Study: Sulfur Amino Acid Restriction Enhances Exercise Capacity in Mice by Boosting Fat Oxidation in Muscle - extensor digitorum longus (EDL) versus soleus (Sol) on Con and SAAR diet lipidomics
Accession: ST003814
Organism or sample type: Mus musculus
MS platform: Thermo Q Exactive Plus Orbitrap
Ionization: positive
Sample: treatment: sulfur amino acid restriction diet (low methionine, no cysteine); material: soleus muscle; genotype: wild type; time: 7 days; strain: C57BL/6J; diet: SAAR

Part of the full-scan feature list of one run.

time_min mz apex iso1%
14.89 817.543 1.7e5 -
14.92 624.417 7.1e5 41
14.92 564.534 2.6e5 35
14.92 396.419 2.0e5 -
14.94 439.250 1.2e6 18
14.94 762.542 7.5e5 43
14.94 680.479 6.4e5 38
14.94 639.373 4.8e5 48
14.94 820.620 4.2e5 -
14.94 706.494 2.9e5 68
14.94 512.300 2.9e5 -
14.94 521.456 2.8e5 -
14.94 909.667 2.8e5 50
14.94 621.363 2.3e5 -
14.94 703.458 2.2e5 -
14.94 627.533 2.1e5 -
14.94 259.169 1.9e5 -
14.94 676.527 1.8e5 -
14.96 694.495 1.6e6 53
14.96 625.575 1.1e6 45
14.96 418.258 1.0e6 28
14.96 708.510 8.4e5 44
14.96 717.612 7.9e5 -
14.96 475.377 5.5e5 32
14.96 830.509 3.6e5 49
14.96 659.599 2.7e5 -
14.96 467.409 2.7e5 33
14.96 724.506 2.4e5 -
14.96 639.581 1.7e5 -
14.99 478.316 1.0e6 29
14.99 545.456 4.5e5 38
14.99 642.603 2.1e5 -
14.99 696.686 1.8e5 -
14.99 778.575 1.8e5 55
15.01 818.568 1.3e6 51
15.01 790.535 1.2e6 52
15.01 540.462 1.2e6 30
15.01 697.365 6.0e5 -
15.01 766.534 4.7e5 -
15.01 547.399 2.8e5 -
